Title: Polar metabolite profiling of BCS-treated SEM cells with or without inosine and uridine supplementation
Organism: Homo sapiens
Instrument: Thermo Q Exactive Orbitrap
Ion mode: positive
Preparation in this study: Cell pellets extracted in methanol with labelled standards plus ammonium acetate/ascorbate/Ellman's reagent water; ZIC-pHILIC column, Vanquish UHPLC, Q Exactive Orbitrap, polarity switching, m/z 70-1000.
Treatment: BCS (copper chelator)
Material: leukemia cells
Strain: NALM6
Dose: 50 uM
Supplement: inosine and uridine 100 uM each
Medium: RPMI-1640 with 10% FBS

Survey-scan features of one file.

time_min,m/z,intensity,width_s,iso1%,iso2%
6.31,173.044,2.2e5,20,-,-
6.31,710.997,2.0e5,13,-,-
6.31,187.071,1.9e5,23,-,-
6.31,213.087,1.9e5,30,-,-
6.31,230.113,1.8e5,25,-,-
6.31,766.572,1.8e5,77,-,-
6.31,127.050,1.8e5,43,-,-
6.31,171.096,1.7e5,9,-,-
6.31,117.077,1.5e5,10,-,-
6.31,242.066,1.3e5,24,-,-
6.31,281.113,1.2e5,9,-,-
6.33,233.065,6.4e5,18,-,-
6.33,319.063,6.2e5,25,-,-
6.33,653.103,4.5e5,16,43,-
6.33,261.144,4.3e5,16,-,-
6.33,85.028,2.6e5,27,-,-
6.33,387.102,2.5e5,16,-,-
6.33,447.054,2.5e5,14,-,-
6.33,306.081,1.9e5,15,-,-
6.33,435.208,1.7e5,15,-,-
6.33,182.090,1.5e5,16,-,-
6.34,321.129,1.0e6,18,-,-
6.34,217.082,9.4e5,15,-,-
6.34,139.050,9.2e5,15,-,-
6.34,282.083,8.2e5,16,-,-
6.34,463.088,6.9e5,18,-,-
6.34,278.123,5.9e5,16,-,-
6.34,157.061,5.4e5,16,-,-
6.34,538.004,5.3e5,16,-,-
6.34,217.118,5.1e5,16,-,-
6.34,263.064,4.8e5,17,-,-
6.34,441.103,4.7e5,14,-,-
6.34,103.039,3.7e5,25,-,-
6.34,260.076,3.6e5,68,-,-
6.34,230.066,3.0e5,18,-,-
6.34,188.055,2.6e5,15,-,-
6.34,277.102,2.4e5,13,-,-
6.34,144.096,2.4e5,21,-,-
6.34,681.028,2.3e5,18,-,-
6.34,156.065,2.1e5,61,-,-
6.34,347.058,1.9e5,33,-,-
6.34,176.092,1.9e5,14,-,-
6.34,720.587,1.8e5,53,-,-
6.34,424.108,1.7e5,13,-,-
6.34,272.076,1.7e5,16,-,-
6.34,81.045,1.6e5,39,-,-
6.34,137.060,1.4e5,13,-,-
6.34,371.315,1.4e5,12,-,-
6.34,183.078,1.3e5,10,-,-
6.34,228.098,1.2e5,15,-,-
6.34,345.080,1.1e5,9,-,-
6.36,113.023,3.3e5,20,-,-
6.36,171.076,3.1e5,18,-,-
6.36,344.134,2.9e5,17,-,-
6.36,142.096,2.8e5,16,-,-
6.36,87.044,2.5e5,20,-,-
6.36,246.061,1.8e5,24,-,-
6.38,362.085,1.1e6,14,19,-
6.38,119.049,1.1e6,18,-,-
6.38,191.105,9.2e5,15,-,-
6.38,289.072,7.4e5,25,-,-
6.38,127.076,7.0e5,15,-,-
6.38,384.152,5.3e5,20,-,-
6.38,141.018,4.2e5,16,-,-
6.38,173.081,3.6e5,20,-,-
6.38,183.029,3.4e5,17,-,-
6.38,118.065,3.2e5,20,-,-
6.38,274.103,3.2e5,18,-,-
6.38,347.097,2.4e5,29,-,-
6.38,155.034,2.1e5,24,-,-
6.38,201.051,2.1e5,25,-,-
6.38,452.135,2.0e5,14,-,-
6.38,280.074,1.7e5,21,-,-
6.38,515.121,1.7e5,14,-,-
6.38,277.055,1.5e5,24,-,-
6.38,354.103,1.3e5,10,-,-
6.38,462.162,1.3e5,12,-,-
6.40,323.108,6.9e5,20,-,-
6.40,555.112,3.4e5,16,-,-
6.40,91.054,2.6e5,18,-,-
6.40,185.044,2.4e5,33,-,-
6.40,234.077,2.3e5,32,-,-
6.40,533.131,2.2e5,13,-,-
6.40,271.062,1.8e5,31,-,-
6.40,772.582,1.7e5,73,-,-
6.40,390.139,1.6e5,14,-,-
6.40,71.013,1.6e5,14,-,-
6.40,97.028,1.5e5,15,-,-
6.40,127.061,1.4e5,32,-,-
6.40,428.384,1.3e5,45,-,-
6.40,413.021,1.2e5,17,-,-
6.42,389.118,8.3e5,14,-,-
6.42,209.044,5.1e5,24,-,-
6.42,156.074,5.0e5,14,-,-
6.42,394.170,4.4e5,23,-,-
6.42,262.063,2.7e5,18,-,-
6.42,198.089,2.6e5,16,-,-
6.42,73.028,1.8e5,15,-,-
6.42,349.039,1.7e5,5,-,-
6.42,142.123,1.7e5,31,-,-
6.42,158.096,1.6e5,29,-,-
6.42,322.132,1.5e5,10,-,-
6.42,837.915,1.5e5,6,-,-
6.42,125.090,1.3e5,7,-,-
6.44,247.092,9.1e5,5,-,-
6.44,234.097,7.5e5,54,-,-
6.44,221.113,6.5e5,35,-,-
6.44,262.092,6.0e5,25,-,-
6.44,191.102,5.9e5,39,-,-
6.44,201.087,4.9e5,14,-,-
6.44,149.044,4.0e5,18,-,-
6.44,437.092,3.9e5,12,-,-
6.44,120.081,3.5e5,18,-,-
6.44,174.076,2.9e5,21,-,-
6.44,116.043,2.8e5,14,-,-
6.44,182.073,2.5e5,17,-,-
6.44,229.082,2.4e5,29,-,-
6.44,288.076,2.1e5,15,-,-
6.44,455.180,1.9e5,9,-,-
6.44,202.180,1.8e5,39,-,-
6.44,203.055,1.8e5,22,-,-
6.44,161.092,1.8e5,15,-,-
6.44,168.011,1.7e5,13,-,-
6.44,201.039,1.7e5,22,-,-
6.44,263.193,1.6e5,15,-,-
6.44,422.337,1.5e5,60,-,-
6.44,453.173,1.5e5,8,-,-
6.44,297.081,1.4e5,14,-,-
6.46,399.146,4.1e5,13,-,-
6.46,325.123,3.0e5,15,-,-
6.46,301.032,2.4e5,23,-,-
6.46,160.097,1.6e5,44,-,-
6.48,367.049,4.6e5,21,-,-
6.48,339.139,2.5e5,18,-,-
6.48,206.066,1.9e5,68,-,-
6.48,366.053,1.6e5,12,-,-
6.48,836.612,1.3e5,16,-,-
6.48,194.102,1.3e5,21,-,-
6.48,198.076,9.5e4,9,-,-
6.50,327.103,8.5e5,22,21,-
6.50,171.076,4.7e5,15,-,-
6.50,144.102,3.1e5,30,-,-
6.50,119.034,2.5e5,18,-,-
6.50,488.139,2.2e5,12,-,-
6.50,426.124,2.2e5,46,-,-
6.50,196.060,1.6e5,12,-,-
6.50,160.060,1.4e5,29,-,-
6.50,506.257,1.3e5,24,-,-
6.52,116.067,8.5e5,9,-,-
6.52,129.105,2.8e5,13,-,-
6.52,144.065,2.0e5,72,-,-
6.52,176.139,1.8e5,24,-,-
6.52,785.586,1.7e5,78,-,-
6.52,485.070,1.4e5,5,-,-
6.52,290.240,9.3e4,8,-,-
6.54,329.047,5.0e5,20,-,-
6.54,380.155,2.2e5,13,-,-
6.54,314.146,1.3e5,31,-,-
6.54,168.065,1.1e5,6,-,-
6.56,385.128,4.3e5,16,-,-
6.56,744.552,1.8e5,32,-,-
6.57,814.462,3.8e5,42,57,-
6.57,280.102,3.7e5,57,-,-
6.57,462.362,3.3e5,99,-,-
6.57,246.001,2.3e5,59,-,-
6.57,283.078,1.7e5,27,-,-
6.57,350.326,1.5e5,14,-,-
6.57,178.134,1.4e5,9,-,-
6.57,126.055,1.3e5,20,-,-
6.57,202.082,1.2e5,6,-,-
6.59,116.075,7.9e5,29,-,-
6.59,244.129,7.3e5,16,-,-
6.59,247.128,4.2e5,15,-,-
6.59,213.123,4.1e5,24,-,-
6.59,457.303,4.1e5,99,-,-
6.59,215.055,4.0e5,31,-,-
6.59,114.066,2.3e5,23,-,-
6.59,422.129,2.3e5,22,-,-
6.59,302.243,1.7e5,35,-,-
6.59,112.076,1.6e5,21,-,-
6.59,245.076,1.5e5,42,-,-
6.59,129.065,1.4e5,39,-,-
6.59,139.039,1.4e5,13,-,-
6.59,384.295,1.3e5,13,-,-
6.59,240.050,1.1e5,16,-,-
6.59,158.081,1.1e5,19,-,-
6.61,810.132,6.8e5,16,33,-
6.61,167.034,2.2e5,54,-,-
6.61,204.044,9.6e4,9,-,-
6.63,329.061,1.9e5,9,-,-
6.63,290.269,1.4e5,21,-,-
6.63,283.175,1.3e5,27,-,-
6.63,252.071,1.2e5,10,-,-
6.63,815.695,8.9e4,8,-,-
6.65,444.379,6.3e5,85,-,-
6.65,156.102,2.9e5,29,-,-
6.65,116.058,1.2e5,9,-,-
6.65,420.320,1.1e5,13,-,-
6.65,665.464,9.6e4,6,-,-
6.67,116.076,5.6e5,16,-,-
